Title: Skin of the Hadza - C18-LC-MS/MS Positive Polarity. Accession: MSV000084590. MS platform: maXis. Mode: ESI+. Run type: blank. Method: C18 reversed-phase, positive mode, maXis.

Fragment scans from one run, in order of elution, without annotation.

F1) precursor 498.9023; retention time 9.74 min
90.9749, 0.27
184.8909, 0.26
185.0700, 0.23
219.0028, 0.26
226.9541, 1.00
233.0284, 0.25
243.9303, 0.26
245.0246, 0.20
254.0568, 0.30
261.9349, 0.26
268.1103, 0.21
288.9713, 0.24
290.1554, 0.21
294.9351, 0.29
296.9956, 0.20
311.0027, 0.25
339.3330, 0.25
340.1539, 0.27
353.3517, 0.23
362.9233, 0.25
363.9240, 0.19
363.9543, 0.20
368.0088, 0.20
371.1506, 0.29
432.8482, 0.25
455.3667, 0.21
463.2365, 0.21
464.7440, 0.28

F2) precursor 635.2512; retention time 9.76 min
158.9649, 0.43
177.1109, 0.29
182.8991, 0.30
187.1074, 0.29
213.1955, 0.27
226.9525, 0.45
230.9329, 0.27
271.0940, 0.27
283.2712, 0.36
285.3024, 0.28
324.3149, 0.29
335.1198, 0.28
336.9456, 0.30
362.9216, 0.83
364.1857, 0.29
419.1498, 0.41
434.2018, 0.33
467.2117, 0.31
491.2021, 0.41
566.8411, 0.28
575.2122, 0.33
592.2529, 0.42
606.2097, 0.30
631.7846, 0.34
632.3094, 0.32
632.4944, 0.48
633.5148, 0.41
635.2498, 1.00

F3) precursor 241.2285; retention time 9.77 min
80.9454, 0.15
139.1475, 0.22
170.0804, 0.30
171.1477, 0.24
172.1036, 0.25
174.1808, 0.02
175.0425, 0.23
185.1160, 0.09
223.1918, 0.27
225.1147, 0.27
239.1441, 0.22
241.2300, 1.00

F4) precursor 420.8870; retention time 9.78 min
148.9609, 0.32
148.9828, 0.25
158.9663, 0.70
216.9253, 0.76
218.9270, 0.57
226.0493, 0.26
226.9554, 1.00
233.2257, 0.29
252.8762, 0.28
257.0125, 0.34
274.2621, 0.27
286.9083, 0.30
315.3020, 0.25
316.8361, 0.26
345.1553, 0.30
350.3402, 0.27
351.3551, 0.32
353.2881, 0.41
354.1669, 0.28
360.3658, 0.25
376.3360, 0.66
377.3298, 0.26
379.3693, 0.34
393.3502, 0.51
405.3738, 0.32
417.4797, 0.28
419.1658, 0.29
419.2853, 0.41

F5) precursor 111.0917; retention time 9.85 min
100.0145, 0.15
111.0922, 1.00

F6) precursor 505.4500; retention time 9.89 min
96.9230, 0.67
113.1363, 0.77
184.8834, 0.61
185.8877, 0.58
186.9137, 0.40
216.9304, 1.00
226.9547, 0.74
230.9630, 0.44
242.2346, 0.44
244.9778, 0.54
254.8813, 0.55
260.0942, 0.41
265.1901, 0.60
274.1830, 0.56
287.1905, 0.68
298.9826, 0.55
303.0149, 0.47
367.2043, 0.43
370.8977, 0.59
406.3310, 0.43
432.1492, 0.46
439.1540, 0.61
449.2776, 0.53
467.3656, 0.62
476.1756, 0.41
503.3350, 0.71
503.3807, 0.40
505.4544, 0.42

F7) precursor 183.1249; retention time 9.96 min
84.9615, 0.19
96.0656, 0.18
98.9575, 0.11
99.9310, 0.12
99.9698, 0.36
113.9010, 0.22
114.9603, 0.33
115.9665, 0.18
116.9722, 0.38
117.9797, 0.77
124.0923, 0.18
125.0671, 0.33
125.9832, 0.16
126.9688, 0.37
127.9749, 0.44
132.9651, 0.23
135.9881, 0.16
139.9836, 0.14
140.9191, 0.10
141.0007, 0.16
141.9642, 0.17
142.0969, 0.17
143.9602, 1.00
143.9969, 0.17
161.9695, 0.79
162.0107, 0.13
179.9807, 0.53
183.1239, 0.31

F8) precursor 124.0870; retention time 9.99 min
79.0161, 0.03
84.9581, 0.11
88.0216, 0.03
88.9530, 0.03
91.0258, 0.04
98.0438, 0.03
98.9950, 0.01
100.0324, 0.01
104.0368, 0.04
104.9677, 0.03
105.9682, 0.04
107.0588, 0.03
113.0264, 0.04
115.9600, 0.02
124.0878, 1.00

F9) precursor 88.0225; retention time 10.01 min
77.0053, 0.54
79.0177, 1.00
82.9955, 0.30
86.0057, 0.77
88.0240, 0.63
